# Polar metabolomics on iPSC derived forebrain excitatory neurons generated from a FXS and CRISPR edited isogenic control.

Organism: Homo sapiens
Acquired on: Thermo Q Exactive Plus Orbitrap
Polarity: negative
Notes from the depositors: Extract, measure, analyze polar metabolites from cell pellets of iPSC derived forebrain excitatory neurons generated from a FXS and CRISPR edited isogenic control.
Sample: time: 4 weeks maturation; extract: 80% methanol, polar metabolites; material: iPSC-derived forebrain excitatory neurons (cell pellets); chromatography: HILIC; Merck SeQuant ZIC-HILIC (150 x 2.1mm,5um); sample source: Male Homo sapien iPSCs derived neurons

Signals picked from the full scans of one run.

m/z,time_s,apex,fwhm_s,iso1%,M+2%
217.073,609,6.7e4,16,-,-
117.045,609,6.5e4,16,-,-
149.035,609,6.4e4,16,-,-
252.100,609,6.4e4,5,-,-
137.046,609,6.3e4,41,-,-
187.073,609,6.2e4,6,-,-
267.100,609,6.0e4,6,-,-
160.070,609,6.0e4,6,-,-
218.068,609,5.9e4,16,-,-
215.093,609,5.8e4,25,-,-
180.077,609,5.8e4,17,-,-
269.116,609,5.6e4,6,-,-
197.083,609,5.6e4,6,-,-
94.040,609,5.6e4,17,-,-
212.057,609,5.5e4,6,-,-
108.032,609,5.4e4,16,-,-
227.068,609,5.1e4,4,-,-
144.019,609,5.0e4,16,-,-
409.146,609,4.8e4,37,-,-
181.051,609,4.8e4,15,-,-
98.035,609,4.8e4,13,-,-
227.105,609,4.8e4,6,-,-
219.088,609,4.7e4,6,-,-
172.070,609,4.6e4,9,-,-
207.088,609,4.6e4,16,-,-
123.038,609,4.6e4,13,-,-
158.054,609,4.5e4,17,-,-
220.084,609,4.4e4,8,-,-
108.044,609,4.4e4,17,-,-
231.089,609,4.2e4,5,-,-
197.057,609,4.2e4,6,-,-
96.976,609,4.2e4,9,-,-
126.030,609,4.2e4,6,-,-
249.089,609,4.1e4,8,-,-
218.104,609,4.1e4,16,-,-
167.057,609,4.1e4,26,-,-
242.068,609,3.6e4,9,-,-
268.095,609,3.6e4,9,-,-
356.955,609,3.6e4,13,-,-
217.084,609,3.5e4,12,-,-
625.948,609,5.0e4,22,-,-
74.023,610,2.2e5,15,-,-
311.169,610,1.4e5,48,-,-
258.978,610,5.1e4,12,-,-
335.879,610,3.6e4,35,-,-
189.051,612,6.3e4,12,-,-
122.071,612,3.7e4,10,-,-
90.932,612,3.4e4,7,-,-
78.955,613,6.0e4,7,-,-
462.060,614,8.4e4,11,15,-
396.054,615,1.8e5,10,15,10
325.184,615,1.3e5,49,22,-
317.099,615,7.4e4,10,-,-
339.200,615,7.2e4,45,26,-
297.153,615,5.0e4,37,-,-
135.038,615,4.1e4,9,-,-
187.081,615,3.7e4,15,-,-
272.089,615,7.8e4,10,9,-
152.001,616,1.0e5,33,-,-
139.006,616,7.9e4,57,-,-
92.032,616,4.2e4,7,-,-
143.035,618,8.3e4,13,-,-
338.989,618,5.7e4,13,-,-
219.088,618,4.2e4,7,-,-
153.030,618,3.5e4,6,-,-
122.071,618,3.5e4,6,-,-
208.062,618,3.3e4,7,-,-
96.966,619,6.8e4,7,-,-
117.074,619,3.3e4,17,-,-
357.000,619,3.5e4,13,-,-
259.022,621,2.0e5,13,12,-
241.012,621,1.9e5,12,6,-
197.894,621,5.4e4,55,-,-
219.051,621,4.5e4,15,-,-
96.008,622,2.1e5,9,-,-
135.049,622,4.4e4,50,-,-
180.033,623,5.1e4,6,-,-
545.103,624,6.0e4,10,22,-
425.081,624,5.9e4,12,19,-
146.045,626,2.2e5,13,-,-
443.017,626,1.2e5,13,17,-
151.037,626,9.2e4,9,-,-
325.065,626,8.5e4,10,-,-
643.291,626,3.7e4,16,-,-
423.043,627,1.1e5,10,17,-
96.008,628,2.4e5,13,-,-
629.276,628,6.6e4,15,-,-
226.035,628,5.1e4,13,-,-
306.091,628,3.5e4,9,-,-
241.084,628,7.8e4,29,-,-
521.021,628,6.2e4,12,14,-
607.175,628,3.8e4,10,-,-
489.077,629,1.7e5,10,19,4
421.066,629,1.4e5,15,17,-
303.069,629,7.1e4,12,-,-
615.260,629,7.0e4,13,-,-
104.024,629,6.3e4,31,-,-
461.028,629,6.3e4,13,-,-
232.979,629,6.2e4,13,-,-
115.014,629,5.0e4,6,-,-
